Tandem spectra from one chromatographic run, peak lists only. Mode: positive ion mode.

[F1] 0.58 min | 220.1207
(220.1203 10000)
(173.1309 7080)
(132.1055 5376)
(90.0607 4573)
(144.1025 3823)
(122.0632 3230)
(86.0989 1731)
(103.0804 1525)
(174.1356 1395)
(124.0794 1188)
(94.0724 1137)
(186.2209 1060)
(132.0855 956)
(96.0848 930)
(175.0872 930)
(173.0161 905)
(175.1211 905)
(128.1125 827)

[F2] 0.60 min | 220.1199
(220.1211 10000)
(132.1066 4651)
(90.0583 3430)
(173.1292 2837)
(122.0619 2460)
(202.1048 1328)
(86.1015 1274)
(175.0874 1167)
(184.1001 1167)
(130.0893 898)
(144.1062 898)
(116.0407 844)
(158.0649 808)
(155.0057 790)
(156.1091 700)
(160.0957 646)
(198.0736 610)
(194.1374 539)

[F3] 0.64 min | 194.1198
(194.1204 10000)
(148.1137 2000)
(148.0992 1853)
(175.0587 1030)
(108.0863 1000)
(94.0712 883)
(170.0195 883)
(86.1002 853)
(150.0465 853)
(91.0576 823)
(182.0213 823)
(101.0663 735)
(113.0908 735)
(137.0153 735)
(83.0546 676)
(135.0920 676)
(129.0576 647)
(135.0473 618)

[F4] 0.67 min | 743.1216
(622.0308 10000)
(122.1011 7368)
(623.0344 1748)
(105.0762 1385)
(644.0207 1385)
(206.9704 819)
(393.9714 819)
(476.0055 724)
(624.0482 724)
(545.4874 677)
(558.0209 598)
(627.5240 583)
(602.0217 551)
(203.0807 472)
(343.0685 472)
(124.1072 441)
(535.4836 425)
(103.0516 410)

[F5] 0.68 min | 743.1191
(622.0284 10000)
(122.1010 3875)
(623.0396 1783)
(105.0731 606)
(477.9903 529)
(621.8911 486)
(580.9172 418)

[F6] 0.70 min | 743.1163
(622.0291 10000)
(122.1000 3940)
(623.0256 1709)
(105.0747 1412)
(540.0008 791)
(123.1017 572)
(643.9941 515)
(558.0164 480)
(475.9943 466)
(106.0758 445)
(413.9887 424)

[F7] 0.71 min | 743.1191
(622.0294 10000)
(122.1008 5254)
(623.0322 1278)
(540.0019 787)
(105.0762 464)
(123.1043 425)

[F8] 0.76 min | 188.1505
(145.1371 10000)
(128.1114 5245)
(188.1502 2570)
(146.1416 2262)
(169.1344 2262)
(86.0996 1696)
(173.1107 1182)
(130.9466 771)
(181.9523 771)
(129.1117 720)
(170.1555 694)
(84.0861 668)
(87.1061 668)
(164.9095 642)
(84.9568 514)
(136.9293 488)
(119.9692 463)
(140.9930 463)

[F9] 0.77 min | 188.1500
(145.1371 10000)
(128.1102 6551)
(86.1023 2876)
(181.9541 1878)
(146.1411 829)
(129.1131 609)
(84.0496 559)
(105.9384 541)
(164.1221 508)
(118.0335 474)
(163.9484 440)

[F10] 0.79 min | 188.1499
(145.1368 10000)
(128.1121 8853)
(86.1013 2174)
(146.1388 1392)
(128.1319 1200)
(128.0903 852)
(87.1020 487)
(140.9893 487)
(86.0861 470)
(145.9557 470)
(129.1145 435)
(163.9429 435)
(181.9552 400)

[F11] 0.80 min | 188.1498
(145.1369 10000)
(128.1109 6663)
(86.1020 5682)
(188.1523 1096)
(146.9643 1079)
(129.1118 961)
(146.1413 910)
(163.9439 674)
(112.9939 573)
(145.1028 557)
(135.9234 523)
(145.9667 523)
(181.9514 489)
(148.0316 455)

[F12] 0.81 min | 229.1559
(229.1585 10000)
(86.1028 2245)
(116.0740 2245)
(205.0626 1837)
(186.9584 1691)
(181.9522 1195)
(130.0558 1108)
(224.9817 1021)
(131.0066 962)
(204.9717 904)
(152.9570 758)
(177.0214 699)
(179.0363 699)
(128.9480 671)
(157.1041 641)
(201.0122 641)
(141.9644 583)
(168.0810 525)

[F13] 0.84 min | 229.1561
(229.1571 10000)
(86.1006 2234)
(116.0737 1802)
(207.0229 1294)
(170.0823 1193)
(219.0159 1142)
(163.9394 1091)
(205.0639 812)
(217.0678 812)
(140.1101 762)
(186.9595 710)
(205.0257 710)
(219.9378 710)
(116.0533 685)
(120.9704 685)
(150.0705 685)
(181.9504 660)
(189.9739 660)

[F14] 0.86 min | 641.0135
(427.5220 10000)
(120.0837 9717)
(302.9601 9717)
(401.3843 9427)
(343.3934 8860)
(386.8625 8860)
(418.4235 8287)
(331.2141 7997)
(506.2602 7997)
(86.1002 7714)
(191.9658 7431)
(290.0891 7431)
(545.0773 7431)
(265.9547 7141)
(392.9738 6571)
(248.1536 6285)
(544.2474 6285)
(405.1422 6001)

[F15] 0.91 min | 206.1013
(188.0731 10000)
(146.0640 3276)
(189.0777 1112)
(144.0849 775)
(143.0738 563)
(132.0837 526)
(159.0952 471)
(118.0697 452)

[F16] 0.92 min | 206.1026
(188.0738 10000)
(146.0622 3379)
(159.0927 1064)
(118.0685 880)
(144.0830 790)
(189.0765 659)

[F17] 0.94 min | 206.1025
(188.0728 10000)
(146.0645 3032)
(144.0838 1517)
(189.0738 1196)
(118.0679 1160)
(159.0972 616)
(147.0665 580)

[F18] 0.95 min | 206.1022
(188.0729 10000)
(146.0630 3735)
(159.0959 1104)
(189.0764 1056)
(143.0751 1024)
(144.0835 953)
(118.0692 623)
(170.0639 524)
(132.0847 406)

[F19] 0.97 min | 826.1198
(622.0276 10000)
(205.0991 2673)
(623.0312 2354)
(188.0717 1008)
(246.9259 756)
(624.0258 689)
(393.9601 672)
(176.1200 605)
(571.0863 571)
(629.3736 555)
(309.9389 538)
(540.0049 538)
(235.8999 521)
(460.7292 521)
(645.0266 521)
(127.0443 504)
(272.0097 504)
(177.1234 487)

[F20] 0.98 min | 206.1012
(188.0730 10000)
(146.0640 2717)
(189.0751 1058)
(118.0682 869)
(132.0837 740)
(144.0852 606)
(159.0944 427)
(130.0679 411)

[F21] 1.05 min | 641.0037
(641.0036 10000)
(474.2178 2380)
(510.3253 2262)
(610.8043 1964)
(580.9195 1904)
(579.0175 1846)
(602.0190 1846)
(384.0248 1786)
(572.0133 1786)
(538.0151 1726)
(267.9858 1666)
(332.8818 1488)
(418.8794 1488)
(590.4738 1428)
(485.3394 1370)
(496.4000 1370)
(397.8785 1310)
(614.7114 1310)

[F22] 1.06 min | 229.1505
(116.0744 10000)
(86.1012 4297)
(204.9695 2866)
(215.1742 1289)
(145.0445 1261)
(193.1406 1232)
(81.0391 1118)
(175.1527 1003)
(209.0278 1003)
(179.0517 945)
(145.0177 831)
(201.0029 802)
(158.0985 774)
(186.9597 745)
(194.1118 745)
(206.9846 717)
(219.1472 688)
(177.0296 659)

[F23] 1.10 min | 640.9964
(641.0024 10000)
(602.0389 4663)
(390.1118 1841)
(551.0493 1779)
(297.9501 1718)
(127.9961 1595)
(376.1103 1533)
(276.9423 1472)
(540.0100 1472)
(623.0321 1472)
(418.1972 1350)
(205.9856 1288)
(479.5687 1288)
(248.9340 1227)
(552.8083 1227)
(604.0233 1227)
(226.9218 1166)
(410.8357 1166)

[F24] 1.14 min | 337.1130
(275.1879 10000)
(318.1564 9773)
(234.9384 8635)
(130.0667 7270)
(291.0121 7270)
(291.0678 6820)
(192.0365 6592)
(166.0953 5682)
(222.0880 5682)
(249.1270 5682)
(189.0419 5227)
(210.1200 5227)
(231.9952 5000)
(237.0361 5000)
(181.8982 4773)
(335.1796 4773)
(147.0435 4545)
(174.0975 4545)

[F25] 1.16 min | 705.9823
(644.0082 10000)
(645.0006 1076)
(547.8035 953)
(204.9828 782)
(583.3397 758)
(140.0688 685)
(393.1500 685)
(564.3979 636)
(447.9277 611)
(524.5104 611)
(475.9800 587)
(510.0975 587)
(375.8737 562)
(680.9528 562)
(420.0096 538)
(433.9844 538)
(576.4600 538)
(288.9875 513)

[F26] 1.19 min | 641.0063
(641.0086 10000)
(602.0312 8970)
(530.6518 5000)
(489.2023 4707)
(466.8485 4412)
(582.0128 4412)
(413.8953 4265)
(564.1257 4119)
(436.0038 3823)
(482.9767 3823)
(402.8695 3530)
(453.9822 3530)
(617.9633 3530)
(378.8866 3381)
(496.3601 3381)
(344.7767 3235)
(370.9543 3235)
(475.1100 3235)

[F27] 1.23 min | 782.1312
(144.0854 10000)
(145.0862 2329)
(161.1084 2174)
(162.1175 1740)
(622.0280 1740)
(533.7913 1025)
(534.3621 931)
(644.0206 901)
(529.8978 870)
(613.3566 870)
(704.5426 870)
(623.0308 839)
(607.1941 776)
(378.0716 745)
(490.8253 745)
(710.5353 745)
(115.0600 714)
(143.0776 714)

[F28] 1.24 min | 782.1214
(161.1091 10000)
(144.0847 5859)
(622.0282 1873)
(317.2434 1079)
(162.1125 881)
(398.2275 749)
(435.9790 727)
(558.9803 705)
(663.8779 705)
(565.3538 683)
(603.4916 661)
(728.4952 661)
(424.8501 573)
(699.5266 551)
(321.8826 529)
(220.0278 507)
(304.8588 507)
(509.8855 507)

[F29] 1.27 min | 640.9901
(602.0244 10000)
(622.0701 6843)
(518.0178 5792)
(532.7620 5792)
(541.9705 5614)
(577.4958 5264)
(601.9569 5264)
(353.9850 4738)
(446.7657 4738)
(539.4021 4738)
(399.9811 4563)
(435.9607 4563)
(485.8394 4563)
(483.8751 4388)
(416.9384 4211)
(592.5767 4211)
(562.0277 4036)
(192.0150 3860)

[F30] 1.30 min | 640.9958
(602.0258 10000)
(317.1398 5874)
(252.9191 4602)
(227.9284 4443)
(518.0005 4443)
(138.0527 4126)
(443.0018 4126)
(463.5532 4126)
(639.3384 4126)
(337.0110 3967)
(337.2162 3967)
(581.1389 3967)
(496.7446 3809)
(370.0564 3650)
(457.0002 3650)
(498.9773 3491)
(248.9794 3333)
(206.8705 3174)

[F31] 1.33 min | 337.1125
(337.1076 10000)
(331.2221 1203)
(315.0571 963)
(171.0936 856)
(111.0852 749)
(330.9337 695)
(289.2008 641)
(292.9080 641)
(321.0262 641)
(134.9647 615)
(314.9258 562)
(335.2034 562)
(286.1237 535)
(112.9926 508)
(103.8483 481)
(176.0555 481)
(234.9479 481)
(240.0299 481)

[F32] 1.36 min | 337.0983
(286.1252 10000)
(104.0514 7659)
(202.9919 7236)
(309.9831 7020)
(119.0759 6598)
(236.1381 6171)
(237.1727 5959)
(268.1445 5959)
(118.0007 5744)
(200.0396 5533)
(283.1541 5533)
(305.9011 5533)
(323.8095 5321)
(155.0168 5106)
(306.0047 5106)
(195.0147 4894)
(207.1185 4683)
(255.0611 4683)

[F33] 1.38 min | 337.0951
(294.9186 10000)
(189.0123 5860)
(86.0996 5344)
(210.0257 5000)
(321.2003 4653)
(126.9539 4309)
(207.9518 4137)
(290.9207 4137)
(227.0240 3793)
(237.0276 3793)
(260.9975 3793)
(173.1335 3621)
(209.9188 3621)
(215.1041 3621)
(216.9985 3621)
(329.1974 3621)
(154.0926 3274)
(206.1174 3274)

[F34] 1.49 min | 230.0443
(230.0439 10000)
(86.1015 1274)
(100.9939 822)
(183.7775 822)
(188.1211 822)
(95.0937 793)
(98.0639 793)
(152.0669 708)
(207.1415 708)
(214.1472 623)
(112.0946 595)
(218.0371 567)
(115.0930 510)
(219.0134 453)

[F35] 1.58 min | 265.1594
(120.0846 10000)
(265.1606 4285)
(184.0159 987)
(238.0377 805)
(202.0204 779)
(221.0217 779)
(85.1086 753)
(122.9801 753)
(236.8615 701)
(219.1489 675)
(246.0095 623)
(219.0299 598)
(221.0789 598)
(191.9960 571)
(121.0884 545)
(185.1253 545)
(236.1051 545)
(106.0480 519)

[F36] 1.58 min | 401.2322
(187.1108 10000)
(296.9803 1383)
(384.4490 1226)
(201.1054 1132)
(352.0715 1100)
(376.9680 1069)
(192.8961 944)
(197.0855 944)
(300.0461 881)
(187.1504 818)
(215.1337 818)
(392.0182 818)
(105.0484 786)
(379.0075 755)
(219.0154 723)
(226.0652 723)
(291.9937 723)
(301.0032 723)

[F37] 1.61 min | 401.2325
(187.1101 10000)
(172.9704 1281)
(197.0126 1142)
(189.1121 1072)
(331.9660 1072)
(374.0620 1003)
(399.3032 1003)
(359.1478 969)
(238.1023 865)
(243.9281 865)
(350.0168 865)
(357.8712 865)
(375.2387 865)
(382.0005 865)
(143.1204 831)
(356.9956 831)
(187.1474 796)
(215.1172 796)

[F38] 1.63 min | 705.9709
(644.0101 10000)
(705.9730 1450)
(644.9916 1119)
(313.0123 942)
(602.0197 942)
(622.0247 916)
(643.9592 916)
(505.9785 738)
(589.8903 687)
(308.8864 662)
(519.9957 636)
(551.9794 636)
(603.0453 636)
(595.4410 611)
(371.9593 585)
(580.0381 585)
(582.0020 560)
(643.5972 560)

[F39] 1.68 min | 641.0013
(640.9996 10000)
(602.0079 3872)
(332.9406 2717)
(311.1046 1965)
(371.9683 1965)
(487.1903 1908)
(503.0286 1849)
(543.0048 1792)
(637.2672 1735)
(418.1346 1676)
(288.9325 1619)
(404.3192 1503)
(436.4535 1445)
(478.5500 1445)
(357.9573 1387)
(578.9071 1387)
(542.0067 1329)
(286.0032 1272)

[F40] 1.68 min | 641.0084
(641.0052 10000)
(602.0228 3967)
(601.9750 1423)
(254.0053 1187)
(622.0223 1152)
(588.4148 1119)
(366.4358 1085)
(521.6842 1085)
(370.0991 1017)
(393.4398 949)
(595.5192 949)
(184.0400 916)
(387.0171 916)
(435.9846 916)
(328.0385 881)
(504.5432 881)
(581.2034 881)
(376.3839 847)

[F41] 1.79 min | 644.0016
(644.0090 10000)
(641.0048 1179)
(641.5032 475)
(628.1549 352)
(317.0769 342)
(244.1418 333)
(335.1521 333)
(565.0154 333)
(321.0643 295)
(207.0558 285)
(344.8999 285)
(512.8408 276)
(640.9640 276)
(574.6387 266)
(482.5459 257)
(252.0474 238)
(583.7413 238)
(265.0191 228)

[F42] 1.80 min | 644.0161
(644.0143 10000)
(641.0073 1187)
(642.0046 521)
(602.0190 415)
(532.4821 367)
(185.1059 348)
(554.0579 348)
(491.0545 328)
(454.1682 319)
(269.9476 309)
(481.7138 309)
(641.9003 309)
(618.5246 299)
(577.9719 290)
(487.1474 270)
(572.5898 251)
(376.0566 241)
(504.5215 241)

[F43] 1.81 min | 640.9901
(602.0171 10000)
(571.6545 5063)
(582.1998 4075)
(559.0380 3950)
(561.9608 3950)
(177.0569 3579)
(369.1142 3333)
(411.9952 3333)
(540.9907 3333)
(440.8006 3210)
(541.5685 3210)
(333.0680 3086)
(377.0588 3086)
(167.0290 2964)
(555.6835 2964)
(560.4972 2964)
(149.0137 2839)
(344.9447 2839)

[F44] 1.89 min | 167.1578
(84.9648 10000)
(167.1546 3757)
(143.9955 2981)
(125.9903 2236)
(162.0110 1957)
(120.9853 1366)
(151.0494 1366)
(156.0574 1211)
(86.0811 1118)
(109.9945 1087)
(138.9996 1056)
(126.9917 931)
(143.1242 901)
(120.0874 870)
(121.0901 870)
(154.0637 870)
(151.0954 807)
(102.9591 776)

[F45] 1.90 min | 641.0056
(359.1511 10000)
(472.9560 8332)
(550.1619 8095)
(261.1090 7621)
(537.6097 7142)
(456.1038 6905)
(285.2108 6190)
(481.1639 6190)
(323.8672 5953)
(466.5456 5953)
(602.5465 5953)
(198.0054 5715)
(276.0355 5715)
(173.0996 5474)
(254.9820 5474)
(384.8361 5474)
(386.1943 5474)
(452.0378 5474)

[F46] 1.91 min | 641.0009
(641.0005 10000)
(602.0145 2688)
(574.6170 2625)
(602.0590 2563)
(451.9535 2375)
(251.0571 2000)
(472.3927 2000)
(475.8880 2000)
(196.9471 1937)
(547.0660 1875)
(301.9688 1813)
(638.2932 1813)
(316.1407 1750)
(474.4321 1750)
(176.9628 1687)
(466.0256 1625)
(267.0601 1562)
(497.5871 1562)

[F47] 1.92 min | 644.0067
(644.0053 10000)
(602.0157 1138)
(641.0075 956)
(328.9871 577)
(272.7536 562)
(578.1021 516)
(262.9775 501)
(399.2153 486)
(515.6039 486)
(528.4317 486)
(583.0001 486)
(461.2380 470)
(582.0125 470)
(470.9767 455)
(547.1566 455)
(136.9541 440)
(285.9904 425)
(339.9835 425)

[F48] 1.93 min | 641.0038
(602.0236 10000)
(640.9996 9141)
(637.9874 3203)
(622.0244 3125)
(477.7239 3047)
(399.0931 2969)
(360.9630 2734)
(579.9493 2578)
(329.1551 2422)
(406.9511 2422)
(316.9171 2266)
(317.0691 2109)
(616.0522 2109)
(314.9787 2031)
(443.0709 2031)
(518.9990 2031)
(528.9872 2031)
(635.6260 2031)

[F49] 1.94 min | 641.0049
(602.0266 10000)
(641.0052 10000)
(637.9704 3835)
(525.3304 3157)
(601.9893 3157)
(135.0300 2708)
(465.0739 2632)
(521.0201 2330)
(225.9691 2256)
(619.9666 2180)
(193.1017 2106)
(623.0524 2106)
(409.1228 2030)
(603.0110 2030)
(226.9676 1954)
(301.0611 1954)
(582.0252 1954)
(251.9367 1880)

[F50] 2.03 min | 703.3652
(644.0123 10000)
(703.3707 3687)
(645.0138 2793)
(602.0210 2651)
(155.0888 963)
(474.2594 963)
(84.0870 892)
(604.9794 869)
(392.2873 822)
(454.5558 822)
(387.2222 751)
(528.1464 751)
(646.0037 751)
(323.1455 728)
(157.0985 704)
(456.2561 704)
(555.7182 704)
(557.1228 704)

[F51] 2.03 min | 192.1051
(192.1046 10000)
(135.0459 1761)
(140.9885 1067)
(167.9726 869)
(105.0748 794)
(105.9701 645)
(134.0641 645)
(107.0525 595)
(145.0775 595)
(128.9988 571)
(107.9674 521)
(174.1007 521)
(151.9426 496)
(131.0800 471)
(159.0490 447)
(163.0275 447)
(170.9685 447)
(129.0705 397)

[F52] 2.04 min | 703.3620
(644.0088 10000)
(703.3646 4783)
(387.2285 2277)
(256.1334 1499)
(645.0206 1499)
(629.1215 1268)
(646.0092 1066)
(293.1605 1038)
(602.0245 1038)
(300.1212 980)
(293.8734 951)
(414.0393 951)
(132.1014 922)
(185.0972 864)
(195.0750 864)
(213.9482 864)
(558.9225 864)
(131.0850 807)

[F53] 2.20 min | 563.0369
(293.0127 10000)
(295.0168 1543)
(344.9985 1385)
(311.0255 1202)
(294.0208 654)
(201.0837 510)
(271.0355 484)
(357.3923 457)
(110.0774 444)
(212.1055 444)
(312.0323 444)
(346.0099 444)
(377.1813 444)
(367.0738 418)
(427.7003 418)

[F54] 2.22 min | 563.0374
(293.0142 10000)
(295.0121 1128)
(294.0134 1024)
(311.0248 872)
(561.2892 521)
(173.1194 474)
(271.0352 464)

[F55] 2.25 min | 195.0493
(135.0462 10000)
(120.0854 9912)
(101.0459 3362)
(192.0136 2566)
(154.0964 2478)
(185.0735 2389)
(81.0689 2301)
(85.0700 2301)
(171.9473 2301)
(183.0417 2301)
(104.0649 2212)
(111.9742 2124)
(150.1298 1947)
(112.9523 1858)
(160.0166 1770)
(173.0316 1770)
(91.0580 1681)
(95.0634 1593)

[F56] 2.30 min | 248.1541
(225.0933 10000)
(248.1553 7158)
(229.2042 3262)
(155.1224 3242)
(112.1173 1472)
(226.0999 1381)
(147.0473 971)
(230.2055 951)
(120.0617 787)
(227.1485 573)
(177.0250 562)
(84.0843 552)
(119.0535 522)
(203.0975 481)
(113.0751 450)
(91.0604 440)
(113.1235 440)
(178.0767 429)

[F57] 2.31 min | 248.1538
(225.0928 10000)
(248.1536 7056)
(229.2041 2260)
(155.1214 1600)
(226.0990 1259)
(112.1166 876)
(129.1396 863)
(91.0580 790)
(239.1105 679)
(119.0537 639)
(230.2055 599)
(113.0759 586)
(210.0701 468)
(212.1777 468)
(120.0594 461)
(182.0756 454)
(179.0884 428)
(84.0868 422)

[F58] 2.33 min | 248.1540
(225.0933 10000)
(248.1537 9209)
(229.2030 4077)
(155.1207 2913)
(226.0976 2035)
(112.1171 1434)
(227.1492 1230)
(240.1405 1060)
(113.0738 834)
(119.0520 792)
(129.1409 735)
(230.2122 707)
(211.1142 699)
(182.0758 671)
(147.0488 664)
(120.0541 608)
(210.0696 544)
(118.0909 530)

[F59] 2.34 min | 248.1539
(248.1537 10000)
(225.0933 7832)
(229.2036 4050)
(155.1209 2527)
(226.0951 1769)
(212.1797 792)
(120.0613 781)
(112.1155 778)
(227.1491 778)
(203.2229 728)
(119.0545 590)
(240.1417 565)
(113.0746 426)
(172.1458 405)
(210.0710 362)
(218.1345 362)
(129.1390 348)
(118.0920 327)

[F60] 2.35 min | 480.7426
(215.1409 10000)
(480.7433 9478)
(84.0865 2769)
(258.1269 2313)
(422.2090 2150)
(126.0569 1661)
(413.1909 1661)
(129.1026 1564)
(408.2067 1531)
(463.7155 1531)
(132.0840 1400)
(302.1705 1335)
(422.6605 1271)
(313.1888 1238)
(457.7452 1238)
(185.1081 1205)
(216.1840 1205)
(230.1306 1205)

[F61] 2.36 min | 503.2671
(386.2169 10000)
(386.7180 5830)
(136.0796 5391)
(207.1126 2507)
(229.1595 2101)
(387.2194 1787)
(235.1098 1505)
(129.1066 1379)
(500.3246 1379)
(199.1095 1254)
(364.2031 1191)
(451.6715 1191)
(177.0934 1129)
(382.1346 1129)
(491.2487 1129)
(132.0892 1097)
(203.1296 1097)
(387.1279 1097)

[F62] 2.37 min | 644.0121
(644.0151 10000)
(641.0016 2472)
(641.5161 1370)
(602.0224 1150)
(438.8855 693)
(485.2205 662)
(614.8011 583)
(181.0715 567)
(283.8908 551)
(642.0142 551)
(579.3162 536)
(178.0507 504)
(338.0083 488)
(450.9688 488)
(535.1362 488)
(593.2375 488)
(264.1403 472)
(436.7092 472)

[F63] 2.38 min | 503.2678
(386.2154 10000)
(136.0793 3618)
(235.1079 3325)
(207.1172 2573)
(215.1521 1957)
(386.7183 1876)
(254.1470 1448)
(417.4376 1340)
(385.2818 1153)
(386.1591 1099)
(419.3533 965)
(486.9001 965)
(354.7260 938)
(350.0905 911)
(462.0759 911)
(340.1692 885)
(457.5555 885)
(461.2673 885)

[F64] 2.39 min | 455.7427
(222.1140 10000)
(206.1192 8062)
(123.0485 4250)
(300.1573 3313)
(207.1273 3250)
(363.2176 3188)
(439.1883 3188)
(441.2300 2937)
(447.2270 2876)
(357.1758 2563)
(277.1897 2500)
(201.0669 2250)
(220.1213 2250)
(266.1595 2250)
(331.2182 2250)
(314.1172 2188)
(362.7072 2188)
(206.7846 2125)

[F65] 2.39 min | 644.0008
(602.0095 10000)
(641.0025 10000)
(641.4998 9371)
(435.9795 4211)
(501.9926 4000)
(562.2908 3579)
(194.0715 3475)
(283.9558 3475)
(336.0061 3475)
(401.7340 3368)
(185.0918 3264)
(224.0751 2947)
(310.9964 2947)
(535.0330 2947)
(371.9721 2843)
(310.0429 2736)
(369.2151 2736)
(513.6523 2736)

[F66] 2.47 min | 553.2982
(553.2988 10000)
(100.0799 2059)
(373.1760 1827)
(129.1115 1295)
(551.5231 1295)
(345.7885 1163)
(188.0868 1130)
(494.2097 1130)
(298.0797 1096)
(116.0779 1063)
(401.1310 1063)
(225.0520 1030)
(471.7326 1030)
(226.1587 997)
(132.1019 964)
(274.0702 964)
(276.9018 964)
(305.1496 964)

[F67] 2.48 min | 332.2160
(173.1322 10000)
(201.1250 7173)
(332.2115 6943)
(132.1057 2347)
(174.1361 1929)
(149.0625 1736)
(86.1033 1383)
(125.1011 1383)
(262.1710 1190)
(228.1421 1093)
(250.1493 1061)
(270.1448 1061)
(171.1008 1029)
(229.0610 1029)
(313.9408 1029)
(202.1370 964)
(215.1424 964)
(315.1311 964)

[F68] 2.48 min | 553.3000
(553.3060 10000)
(437.2036 2024)
(157.1019 1637)
(415.9961 1517)
(471.1205 1459)
(120.0852 1428)
(100.0819 1339)
(171.0783 1250)
(129.1058 1220)
(266.0769 1161)
(551.1558 1042)
(423.8041 1012)
(328.8800 952)
(148.9004 923)
(454.1867 893)
(260.0863 863)
(428.1166 863)
(163.1153 833)

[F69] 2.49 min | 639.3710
(213.1260 10000)
(639.3693 5029)
(185.1297 3210)
(494.3418 1193)
(602.0228 1193)
(286.8596 1165)
(328.7054 1165)
(622.2029 1165)
(314.1716 1108)
(493.8069 1108)
(129.0886 994)
(411.2022 994)
(513.5276 966)
(485.5134 938)
(530.7812 938)
(158.1472 881)
(258.1327 852)
(306.0293 852)

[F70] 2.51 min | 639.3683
(213.1282 10000)
(639.3748 6196)
(214.1173 1451)
(602.0192 1370)
(314.1735 981)
(157.1375 961)
(201.1005 818)
(426.4131 798)
(500.0827 716)
(612.9133 716)
(312.1920 695)
(524.3103 675)
(173.0927 654)
(276.1167 613)
(428.2498 613)
(215.1365 593)
(543.0233 573)
(116.0768 552)

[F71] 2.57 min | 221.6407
(107.0530 10000)
(206.1191 3711)
(207.1217 1705)
(108.0561 859)
(121.0698 832)
(176.0733 764)
(100.0786 655)
(149.0583 587)
(146.0989 559)
(84.9658 464)
(129.1419 450)
(131.0558 450)
(84.0893 437)
(117.1074 409)
(122.0727 409)
(162.0560 409)

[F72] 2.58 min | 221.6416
(107.0543 10000)
(206.1191 6016)
(108.0584 1743)
(220.1050 900)
(213.1007 457)
(84.9671 428)
(171.1460 414)
(74.9802 400)
(158.9727 400)
(159.0642 400)

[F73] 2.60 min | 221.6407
(107.0539 10000)
(206.1231 3345)
(124.0801 1207)
(151.0887 1177)
(173.1301 1177)
(176.9822 1053)
(173.0757 1022)
(103.0642 959)
(162.1271 959)
(171.9793 867)
(206.0555 836)
(112.9976 774)
(215.0278 774)
(163.1290 743)
(199.0645 743)
(162.0913 681)
(174.0967 681)
(176.1019 650)

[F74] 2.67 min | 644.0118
(644.0086 10000)
(602.0226 2336)
(640.9914 1995)
(624.8480 1287)
(642.2602 1155)
(641.5028 997)
(157.1338 945)
(431.2549 892)
(160.9822 840)
(287.2144 814)
(425.9932 814)
(214.1164 787)
(292.6960 787)
(341.1975 787)
(345.2343 787)
(145.0220 761)
(534.1409 761)
(374.6545 735)

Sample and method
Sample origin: Homo sapiens
Instrument: impact
Study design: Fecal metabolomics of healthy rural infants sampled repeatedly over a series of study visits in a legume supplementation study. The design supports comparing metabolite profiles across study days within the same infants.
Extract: ethanol-water (9:1)
Time: day 18
Clinical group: healthy
Material: feces
Method: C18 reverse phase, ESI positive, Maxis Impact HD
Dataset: Malawi Legume Study
Tags: Stool, metabolomics
